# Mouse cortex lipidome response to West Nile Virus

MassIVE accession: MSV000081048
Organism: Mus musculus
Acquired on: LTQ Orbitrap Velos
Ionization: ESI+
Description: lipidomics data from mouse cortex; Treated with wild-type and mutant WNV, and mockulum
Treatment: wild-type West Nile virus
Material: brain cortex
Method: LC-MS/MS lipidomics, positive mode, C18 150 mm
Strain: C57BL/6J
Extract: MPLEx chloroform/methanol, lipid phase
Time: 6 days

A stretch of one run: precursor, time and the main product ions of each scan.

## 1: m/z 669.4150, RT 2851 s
m/z 263.235:10%  275.199:11%  279.092:7%  295.078:4%  316.289:4%  323.235:4%  333.296:5%  334.329:5%  354.217:11%  381.284:14%  412.292:5%  482.477:17%  507.040:14%  535.721:9%  560.506:14%  561.453:14%  570.496:4%  572.411:24%  578.576:29%  582.267:7%  597.292:8%  611.369:58%  613.294:27%  624.546:28%  631.584:20%  633.551:26%  640.784:14%  650.861:16%  652.440:100%

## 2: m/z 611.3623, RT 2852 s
m/z 443.176:5%  444.179:13%  499.238:25%  500.242:100%  556.303:21%

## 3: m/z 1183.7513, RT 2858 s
m/z 342.353:13%  435.276:29%  463.352:25%  503.491:22%  505.415:18%  515.275:26%  535.453:20%  548.416:18%  549.208:17%  559.320:23%  561.426:25%  578.471:30%  583.631:34%  601.370:15%  651.469:15%  674.562:14%  802.465:15%  810.272:12%  823.585:27%  874.565:23%  880.489:19%  892.829:27%  945.996:16%  951.828:17%  1000.964:15%  1013.818:29%  1061.390:15%  1071.514:21%  1096.663:23%  1138.757:19%  1140.173:22%  1150.814:37%  1151.992:20%  1166.067:96%  1166.829:16%  1183.761:100%

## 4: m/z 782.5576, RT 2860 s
m/z 183.978:100%  184.969:26%  186.044:12%  641.672:3%  723.440:6%

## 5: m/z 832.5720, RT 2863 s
m/z 183.985:100%  185.079:22%  186.060:7%  625.677:4%  647.603:11%  745.671:13%

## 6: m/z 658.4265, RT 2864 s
m/z 443.174:4%  444.179:17%  445.182:16%  499.239:8%  500.242:60%  501.245:100%  556.306:4%  557.307:14%

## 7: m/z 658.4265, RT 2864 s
m/z 186.078:4%  195.109:10%  203.085:7%  292.297:11%  297.322:13%  440.276:8%  452.198:4%  452.978:4%  459.319:6%  463.510:6%  483.279:8%  496.299:7%  513.277:3%  514.961:4%  518.310:7%  520.602:6%  594.639:6%  595.575:17%  601.594:3%  612.730:48%  613.588:100%  616.786:8%  625.816:5%  632.680:9%  634.294:6%  640.698:18%  641.552:11%

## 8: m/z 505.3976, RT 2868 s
m/z 157.116:19%  207.250:9%  222.056:15%  223.086:12%  237.022:7%  271.008:11%  281.054:14%  283.039:61%  357.228:12%  371.051:8%  375.260:19%  411.440:15%  445.451:6%  448.699:6%  487.519:100%  488.287:61%

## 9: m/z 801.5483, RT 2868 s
m/z 114.110:3%  120.898:4%  124.999:8%  134.968:4%  135.910:4%  154.860:4%  184.073:100%  185.077:11%  218.018:15%  253.803:4%  266.187:4%  272.897:3%  280.228:4%  361.047:4%  361.884:4%  430.777:4%  499.219:6%  538.308:4%  575.587:5%  792.808:3%

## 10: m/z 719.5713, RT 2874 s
m/z 184.080:100%  185.003:4%  323.326:3%  414.164:4%  432.337:14%  463.170:4%  464.350:10%  550.118:7%  573.670:5%  595.394:49%  596.012:11%  596.617:16%  600.603:8%  621.202:5%  622.606:8%  647.781:6%  661.728:3%  662.857:10%  685.448:5%  687.754:6%  701.654:22%  702.696:22%

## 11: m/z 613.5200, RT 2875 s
m/z 203.226:4%  269.168:5%  270.262:15%  327.249:100%  328.298:96%  557.411:3%  558.425:10%  569.336:6%  597.542:4%

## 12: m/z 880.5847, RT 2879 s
m/z 183.941:76%  373.226:4%  487.295:4%  530.307:6%  552.279:28%  553.271:3%  695.499:32%  735.593:11%  792.535:4%  793.488:100%

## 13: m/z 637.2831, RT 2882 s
m/z 241.258:3%  311.272:3%  313.188:4%  327.386:10%  337.074:3%  367.365:3%  369.234:6%  370.164:6%  371.127:21%  393.019:6%  449.095:43%  450.105:37%  525.421:6%  526.354:4%  581.280:100%  582.208:11%

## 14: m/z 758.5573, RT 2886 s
m/z 183.994:100%  184.994:26%  185.981:11%  503.211:4%

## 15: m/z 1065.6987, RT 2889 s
m/z 258.305:38%  264.311:31%  297.100:11%  310.204:19%  341.211:20%  344.018:26%  414.202:42%  433.307:38%  440.091:23%  446.667:27%  458.374:34%  467.124:21%  477.124:20%  483.305:19%  502.719:34%  504.477:19%  521.437:79%  522.608:37%  559.303:24%  631.715:25%  633.553:44%  652.719:51%  667.335:38%  681.513:35%  683.639:69%  797.696:19%  806.560:23%  845.517:61%  978.240:16%  1005.821:56%  1029.685:100%  1047.664:62%  1048.986:20%  1057.405:34%

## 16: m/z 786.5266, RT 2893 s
m/z 109.100:3%  120.966:31%  125.000:4%  164.008:29%  184.073:100%  485.202:4%  601.516:16%  623.493:18%  627.473:4%  643.462:5%  644.470:7%  645.475:65%  663.492:6%  688.457:4%  725.448:6%  743.458:12%

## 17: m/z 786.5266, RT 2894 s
m/z 184.017:4%  348.348:5%  503.281:8%  521.330:9%  548.493:4%  577.723:5%  645.573:57%  646.362:4%  661.322:5%  663.467:5%  673.764:7%  742.323:3%  743.521:100%  768.467:7%

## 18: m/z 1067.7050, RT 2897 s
m/z 290.063:27%  319.068:30%  355.283:32%  397.244:38%  411.141:22%  417.118:27%  433.456:32%  441.167:26%  444.089:67%  445.212:63%  449.323:32%  458.472:15%  466.782:19%  471.231:16%  501.095:36%  597.719:32%  599.087:21%  625.509:24%  681.529:43%  753.796:36%  759.682:31%  776.362:63%  803.338:23%  832.078:20%  879.577:38%  893.363:21%  930.490:19%  967.989:38%  980.802:50%  1008.129:30%  1008.777:29%  1009.525:28%  1020.846:18%  1038.714:29%  1049.679:100%  1056.463:37%

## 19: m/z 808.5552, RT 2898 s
m/z 120.966:5%  184.073:100%  185.077:11%  186.078:6%  207.997:28%  601.518:6%  623.501:6%

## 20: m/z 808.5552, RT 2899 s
m/z 183.949:6%  310.998:7%  336.151:28%  371.163:14%  391.058:15%  412.332:17%  414.493:20%  421.382:14%  450.204:6%  452.276:24%  479.107:27%  480.331:12%  482.699:25%  490.264:17%  524.201:8%  526.297:40%  532.527:5%  544.353:12%  553.555:12%  590.488:55%  623.611:23%  628.683:15%  636.527:28%  639.942:37%  683.129:19%  710.665:62%  721.454:12%  765.621:100%  790.520:14%

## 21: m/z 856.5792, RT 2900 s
m/z 183.961:59%  207.977:14%  287.020:6%  551.607:4%  649.603:37%  671.591:100%  689.633:4%  758.714:18%  768.587:6%  769.494:53%  838.757:4%

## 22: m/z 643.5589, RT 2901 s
m/z 261.327:17%  333.358:32%  343.304:42%  352.098:26%  361.389:21%  427.870:59%  499.704:43%  524.564:61%  543.429:47%  564.603:30%  599.528:40%  600.961:63%  615.555:22%  625.701:87%  626.604:100%  627.282:51%  635.337:79%

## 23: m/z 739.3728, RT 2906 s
m/z 195.124:5%  244.105:3%  253.266:4%  263.172:6%  265.254:9%  285.298:8%  303.314:5%  321.274:7%  402.283:6%  409.378:3%  454.141:3%  473.468:4%  475.418:8%  529.172:3%  557.685:10%  571.460:4%  583.648:5%  598.494:100%  600.342:4%  603.676:4%  665.326:4%  669.703:4%  676.719:4%  681.504:9%  720.881:3%  722.255:52%

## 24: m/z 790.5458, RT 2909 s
m/z 184.052:27%  215.998:3%  224.166:4%  264.180:31%  363.342:5%  382.462:4%  392.183:4%  426.210:8%  436.459:7%  446.388:4%  461.361:8%  507.412:7%  530.250:11%  548.676:55%  590.996:3%  591.734:8%  593.653:4%  628.970:13%  634.556:5%  649.637:100%  667.604:15%  673.187:15%  692.814:28%  707.861:6%  710.730:71%  715.684:16%  724.603:6%  730.590:6%  734.435:15%  747.680:32%  752.840:5%  758.598:40%  767.295:5%  772.721:32%  773.958:10%

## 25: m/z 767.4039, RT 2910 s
m/z 265.333:12%  341.280:8%  378.310:13%  401.197:15%  409.267:18%  413.213:11%  483.286:17%  488.473:18%  495.987:11%  584.600:22%  586.516:9%  598.304:6%  625.726:28%  626.496:100%  643.620:28%  721.838:25%  724.593:16%  749.647:25%

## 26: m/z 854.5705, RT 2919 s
m/z 184.023:15%  293.259:1%  317.383:1%  504.215:1%  526.147:1%  534.592:1%  535.492:1%  566.276:1%  574.561:1%  609.542:1%  614.491:1%  662.396:1%  669.504:2%  671.676:1%  682.245:1%  700.626:1%  732.736:1%  734.604:1%  754.065:1%  756.550:2%  767.601:15%  768.723:1%  773.761:1%  774.940:1%  791.738:2%  794.598:3%  795.492:16%  796.267:1%  797.482:1%  800.408:1%  809.600:3%  818.607:1%  822.537:1%  836.692:3%  837.683:3%  854.569:100%

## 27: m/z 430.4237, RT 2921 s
m/z 208.868:14%  210.936:4%  311.310:10%  318.866:54%  319.955:9%  320.878:100%  322.190:5%  342.061:9%  342.964:4%  412.422:4%  413.125:4%

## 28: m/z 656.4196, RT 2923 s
m/z 443.177:5%  499.239:100%  555.301:71%  611.364:17%

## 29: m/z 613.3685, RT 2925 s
m/z 444.180:4%  445.182:6%  499.239:5%  500.242:49%  501.245:100%  556.305:12%  557.308:52%  613.370:9%

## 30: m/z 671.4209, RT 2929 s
m/z 203.179:5%  269.215:6%  385.323:100%  573.500:10%  607.549:6%  608.530:9%  611.521:7%  612.339:21%  613.453:11%  626.562:4%  635.466:3%  653.311:12%  654.411:17%  655.440:3%

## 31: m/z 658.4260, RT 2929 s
m/z 444.179:12%  445.182:12%  499.239:9%  500.243:62%  501.245:100%  556.305:7%  557.308:21%

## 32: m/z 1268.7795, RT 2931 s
m/z 502.335:13%  600.046:30%  616.145:14%  617.284:62%  621.914:14%  626.551:54%  628.381:36%  632.633:29%  646.703:100%  649.486:17%  711.880:20%  807.005:22%  807.992:51%  902.826:20%  923.471:60%  928.466:14%  943.675:69%  955.519:13%  971.814:23%  973.070:43%  984.585:26%  997.806:29%  1027.660:49%  1032.823:55%  1043.496:70%  1098.903:38%  1152.156:59%  1166.880:12%  1235.841:42%  1237.087:75%  1238.361:63%  1250.965:64%  1251.677:20%

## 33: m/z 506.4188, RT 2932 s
m/z 116.107:4%  155.083:9%  212.065:6%  233.119:16%  251.184:5%  279.952:8%  303.193:10%  307.363:5%  319.129:7%  342.178:5%  374.130:4%  379.365:6%  418.159:4%  419.459:9%  446.533:15%  460.652:21%  461.481:100%  474.412:5%  489.520:32%

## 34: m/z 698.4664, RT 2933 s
m/z 158.968:22%  293.105:7%  345.387:33%  389.408:47%  428.443:33%  469.410:100%  508.424:22%  536.882:39%  574.621:64%  584.594:36%  642.303:11%  653.469:16%  670.303:31%

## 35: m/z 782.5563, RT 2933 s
m/z 183.980:100%  184.979:28%  185.986:11%  723.579:4%

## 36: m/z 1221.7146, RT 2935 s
m/z 444.518:4%  499.357:47%  500.258:12%  555.378:25%  556.403:46%  596.544:3%  598.337:4%  611.438:99%  612.454:100%  751.854:4%  915.823:12%  917.528:5%  932.018:6%  1167.135:4%  1204.988:8%  1206.029:3%

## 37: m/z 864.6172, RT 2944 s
m/z 184.048:16%  481.441:21%  540.461:77%  570.337:65%  679.704:100%  682.453:20%  766.559:62%  784.515:27%  847.712:41%

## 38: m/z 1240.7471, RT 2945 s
m/z 492.336:7%  502.370:10%  533.566:8%  560.094:10%  572.533:6%  590.366:29%  595.617:12%  612.156:12%  614.556:15%  615.434:6%  617.404:14%  618.590:12%  623.709:6%  634.585:7%  643.651:6%  646.699:8%  818.734:6%  848.519:8%  871.548:7%  918.641:7%  943.857:5%  998.844:17%  999.965:14%  1005.692:6%  1040.945:7%  1052.881:6%  1096.983:8%  1165.031:6%  1181.382:10%  1182.787:12%  1205.809:5%  1207.046:11%  1207.734:8%  1208.883:45%  1209.502:15%  1222.894:100%

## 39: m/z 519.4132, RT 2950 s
m/z 217.145:74%  234.034:59%  329.374:33%  350.338:90%  491.519:100%

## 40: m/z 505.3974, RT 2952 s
m/z 191.245:29%  222.029:6%  276.975:12%  319.337:54%  395.419:11%  433.496:27%  435.373:13%  447.171:13%  469.564:20%  487.547:100%  488.319:12%
